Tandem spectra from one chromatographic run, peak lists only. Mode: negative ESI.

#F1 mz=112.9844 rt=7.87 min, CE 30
m/z = 76.096; 79.078; 84.000; 84.928; 86.968; 90.895; 106.115
Abund = 92; 72; 100; 85; 87; 80; 75

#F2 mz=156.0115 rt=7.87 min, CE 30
m/z = 78.972; 79.980; 92.049; 129.045; 156.012
Abund = 2; 1; 41; 4; 100

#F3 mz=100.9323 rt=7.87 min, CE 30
m/z = 99.925; 100.932
Abund = 70; 100

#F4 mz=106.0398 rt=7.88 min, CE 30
m/z = 78.002; 84.109; 85.933; 88.056; 90.916; 92.047; 94.959; 106.040
Abund = 2; 2; 2; 3; 2; 3; 3; 100

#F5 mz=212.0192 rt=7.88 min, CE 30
m/z = 92.049; 134.027; 136.043; 141.000; 146.097; 148.112; 156.012
Abund = 27; 7; 20; 29; 49; 100; 19

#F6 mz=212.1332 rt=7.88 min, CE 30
m/z = 92.049; 136.043; 141.000; 146.096; 148.112; 156.012; 212.136
Abund = 31; 25; 31; 47; 100; 22; 9

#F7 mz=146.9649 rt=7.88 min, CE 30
m/z = 76.859; 94.407; 102.684; 125.340
Abund = 83; 88; 92; 100

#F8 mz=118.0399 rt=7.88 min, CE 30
m/z = 82.012; 91.029; 100.925; 118.040
Abund = 11; 77; 38; 100

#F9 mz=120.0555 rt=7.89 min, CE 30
m/z = 114.352; 120.055
Abund = 7; 100

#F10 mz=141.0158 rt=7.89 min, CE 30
m/z = 85.067; 102.069; 137.741
Abund = 78; 85; 100

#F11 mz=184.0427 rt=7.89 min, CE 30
m/z = 76.969; 94.979; 157.051; 166.032; 182.027; 184.043
Abund = 4; 4; 2; 15; 1; 100

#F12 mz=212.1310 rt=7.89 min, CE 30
m/z = 92.049; 134.027; 136.043; 141.000; 146.096; 148.112; 156.012
Abund = 29; 7; 22; 32; 46; 100; 22

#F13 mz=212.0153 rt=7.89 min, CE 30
m/z = 92.049; 136.043; 141.001; 146.096; 148.112; 156.011
Abund = 27; 21; 29; 46; 100; 21

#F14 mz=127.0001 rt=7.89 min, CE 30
m/z = 87.919; 90.980; 113.643; 123.681
Abund = 99; 100; 77; 89

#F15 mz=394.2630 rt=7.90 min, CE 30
m/z = 105.961; 124.965; 126.141; 240.886; 353.727
Abund = 93; 93; 91; 100; 98

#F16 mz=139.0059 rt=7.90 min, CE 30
m/z = 96.959; 117.810; 139.006
Abund = 100; 7; 31

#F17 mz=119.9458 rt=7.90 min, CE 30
m/z = 114.736
Abund = 100

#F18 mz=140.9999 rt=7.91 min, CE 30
m/z = 72.033; 85.996
Abund = 99; 100

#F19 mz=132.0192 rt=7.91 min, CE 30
m/z = 77.013; 91.029; 97.289; 120.229
Abund = 100; 37; 23; 22

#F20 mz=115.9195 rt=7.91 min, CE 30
m/z = 89.013; 99.924; 115.920
Abund = 31; 27; 100

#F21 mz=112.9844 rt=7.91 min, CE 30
m/z = 97.918; 107.880; 109.995
Abund = 92; 100; 93

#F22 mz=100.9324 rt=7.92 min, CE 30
m/z = 81.938; 100.932
Abund = 1; 100

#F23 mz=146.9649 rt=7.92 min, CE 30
m/z = 77.717; 82.290; 139.791
Abund = 95; 90; 100

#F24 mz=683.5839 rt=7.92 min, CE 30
m/z = 105.126; 120.864; 304.236; 401.126; 424.689; 440.868; 450.672; 471.377
Abund = 56; 55; 100; 63; 58; 60; 65; 59

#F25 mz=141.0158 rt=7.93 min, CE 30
m/z = 74.955; 110.402; 119.259
Abund = 97; 96; 100

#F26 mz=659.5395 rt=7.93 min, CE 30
m/z = 72.401; 97.656; 99.141; 107.319; 118.354; 133.350; 151.613; 217.561; 648.955
Abund = 24; 22; 23; 23; 22; 26; 27; 100; 28

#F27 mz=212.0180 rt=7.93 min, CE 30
m/z = 92.049; 136.043; 141.000; 146.097; 148.112; 156.011; 212.015
Abund = 28; 21; 28; 44; 100; 22; 6

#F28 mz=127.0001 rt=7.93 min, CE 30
m/z = 74.647; 79.629; 86.708; 102.862; 104.113
Abund = 92; 100; 80; 82; 80

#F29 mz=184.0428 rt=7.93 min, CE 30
m/z = 76.969; 94.979; 117.155; 157.051; 166.032; 182.027; 184.043
Abund = 5; 3; 1; 2; 13; 1; 100

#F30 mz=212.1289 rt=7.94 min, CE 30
m/z = 92.049; 134.027; 136.043; 141.001; 146.096; 148.112; 156.011
Abund = 28; 6; 21; 29; 44; 100; 20

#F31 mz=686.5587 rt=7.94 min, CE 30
m/z = 180.162; 182.984; 328.387; 462.160; 553.443; 643.909; 678.223
Abund = 99; 88; 82; 91; 81; 86; 100

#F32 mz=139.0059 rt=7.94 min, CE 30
m/z = 85.554; 96.959; 99.367; 139.006
Abund = 3; 100; 3; 39

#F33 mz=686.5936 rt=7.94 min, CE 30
m/z = 185.825; 198.815; 220.200; 353.064; 408.077
Abund = 54; 59; 100; 57; 55

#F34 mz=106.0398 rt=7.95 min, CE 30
m/z = 106.040
Abund = 100

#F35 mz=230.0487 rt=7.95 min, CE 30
m/z = 123.318; 184.043; 217.524
Abund = 20; 35; 100

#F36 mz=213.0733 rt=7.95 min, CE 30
m/z = 92.049; 93.053; 136.043; 137.046; 141.001; 142.004; 147.100; 148.112; 149.116; 156.011; 157.015
Abund = 14; 17; 12; 7; 13; 18; 45; 7; 100; 8; 15

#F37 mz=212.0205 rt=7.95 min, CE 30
m/z = 92.049; 136.043; 141.000; 146.097; 148.112; 156.012
Abund = 28; 20; 33; 52; 100; 21

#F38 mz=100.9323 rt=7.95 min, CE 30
m/z = 88.099; 100.932
Abund = 1; 100

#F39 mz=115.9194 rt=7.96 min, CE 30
m/z = 89.013; 99.925; 115.920
Abund = 29; 24; 100

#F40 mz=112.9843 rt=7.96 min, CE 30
m/z = 96.971
Abund = 100

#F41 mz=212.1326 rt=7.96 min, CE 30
m/z = 92.049; 134.027; 136.043; 141.000; 146.096; 148.112; 156.012
Abund = 28; 5; 21; 28; 46; 100; 20

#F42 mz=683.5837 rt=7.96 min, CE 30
m/z = 74.979; 113.041; 139.823; 143.871; 238.919; 304.248
Abund = 54; 50; 49; 55; 70; 100

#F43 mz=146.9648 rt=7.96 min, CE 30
m/z = 71.750; 119.911; 120.167
Abund = 90; 100; 90

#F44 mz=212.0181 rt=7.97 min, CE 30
m/z = 92.049; 134.027; 136.043; 141.000; 146.097; 148.112; 156.012
Abund = 27; 5; 20; 31; 49; 100; 22

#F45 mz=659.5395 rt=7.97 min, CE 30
m/z = 115.079; 217.945; 217.964; 295.248; 481.294; 648.350
Abund = 64; 93; 100; 59; 70; 65

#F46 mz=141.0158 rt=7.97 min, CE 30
m/z = 94.351; 116.835; 122.426
Abund = 100; 95; 100

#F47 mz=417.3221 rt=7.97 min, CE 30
m/z = 147.848; 201.171; 285.879
Abund = 89; 100; 94

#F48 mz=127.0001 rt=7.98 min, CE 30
m/z = 77.976; 79.022; 84.989
Abund = 80; 99; 100

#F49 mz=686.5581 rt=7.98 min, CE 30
m/z = 140.076; 197.909; 304.253; 411.853
Abund = 63; 72; 100; 83

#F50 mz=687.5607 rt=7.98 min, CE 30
m/z = 95.914; 186.171; 217.979; 225.817; 283.265; 345.426; 627.524
Abund = 51; 49; 100; 45; 84; 48; 100

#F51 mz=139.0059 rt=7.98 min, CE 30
m/z = 74.488; 85.582; 96.959; 97.466; 108.360; 119.629; 127.297; 139.006
Abund = 2; 2; 100; 2; 2; 2; 3; 37

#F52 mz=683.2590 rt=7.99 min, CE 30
m/z = 84.092; 106.965; 132.965; 378.083; 503.454
Abund = 74; 72; 77; 100; 79

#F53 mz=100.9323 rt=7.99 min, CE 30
m/z = 99.925; 100.932
Abund = 70; 100

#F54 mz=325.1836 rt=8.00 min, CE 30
m/z = 183.012; 188.972; 325.184
Abund = 3; 1; 100

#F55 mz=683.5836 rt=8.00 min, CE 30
m/z = 85.240; 116.072; 219.429; 219.449; 375.508
Abund = 73; 77; 90; 100; 72

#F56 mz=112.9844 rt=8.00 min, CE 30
m/z = 87.062; 92.999; 93.872; 100.935; 102.114; 103.927; 111.031
Abund = 70; 78; 79; 73; 87; 100; 83

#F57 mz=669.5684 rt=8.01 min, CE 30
m/z = 160.018; 161.245; 166.470; 304.259; 321.358
Abund = 86; 92; 96; 100; 93

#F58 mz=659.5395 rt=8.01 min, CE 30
m/z = 82.913; 91.507; 128.312; 173.606; 217.662
Abund = 24; 29; 28; 26; 100

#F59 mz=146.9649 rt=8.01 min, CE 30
m/z = 80.142; 113.024
Abund = 92; 100

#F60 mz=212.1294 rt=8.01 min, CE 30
m/z = 92.049; 136.043; 141.000; 146.096; 148.112; 156.011
Abund = 29; 21; 28; 49; 100; 20

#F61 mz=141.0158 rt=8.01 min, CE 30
m/z = 82.882; 88.975; 117.314; 141.019
Abund = 100; 93; 82; 96

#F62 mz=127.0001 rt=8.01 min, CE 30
m/z = 84.990; 97.991
Abund = 100; 67

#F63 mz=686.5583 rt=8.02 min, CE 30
m/z = 87.068; 133.939; 218.046; 218.067; 364.032; 575.932; 637.187
Abund = 37; 40; 100; 61; 44; 41; 45

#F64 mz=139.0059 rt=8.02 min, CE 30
m/z = 96.959; 117.173; 139.006
Abund = 100; 2; 32

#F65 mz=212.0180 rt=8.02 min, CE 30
m/z = 92.049; 136.043; 141.001; 146.096; 148.112; 156.012
Abund = 27; 22; 29; 40; 100; 22

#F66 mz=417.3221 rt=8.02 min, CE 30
m/z = 73.028; 94.747; 164.438; 265.268; 274.820
Abund = 85; 89; 83; 79; 100

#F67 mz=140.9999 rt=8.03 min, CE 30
m/z = 98.955; 100.604; 129.313
Abund = 74; 74; 100

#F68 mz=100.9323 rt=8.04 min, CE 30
m/z = 99.925; 100.932
Abund = 65; 100

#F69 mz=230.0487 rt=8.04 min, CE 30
m/z = 78.235; 131.385; 206.027
Abund = 89; 83; 100

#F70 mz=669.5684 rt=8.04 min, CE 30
m/z = 116.062; 170.258; 219.442; 265.236
Abund = 22; 26; 100; 25

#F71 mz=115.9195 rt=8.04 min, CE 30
m/z = 89.013; 99.925; 115.920
Abund = 42; 27; 100

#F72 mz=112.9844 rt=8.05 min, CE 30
m/z = 75.299; 90.053; 102.645
Abund = 96; 100; 93

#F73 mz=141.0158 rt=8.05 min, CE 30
m/z = 90.871; 112.452; 141.019
Abund = 85; 75; 100

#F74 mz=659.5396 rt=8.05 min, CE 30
m/z = 100.319; 177.054; 217.660; 306.153
Abund = 50; 53; 100; 46

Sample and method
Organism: Homo sapiens
MS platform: Thermo Q Exactive HF hybrid Orbitrap
This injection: mass range: lowmz; genotype: HADHA mutant; time: 12 days; method: reversed phase C18, negative mode; material: iPSC-derived cardiomyocytes; treatment: fatty acid supplementation
Data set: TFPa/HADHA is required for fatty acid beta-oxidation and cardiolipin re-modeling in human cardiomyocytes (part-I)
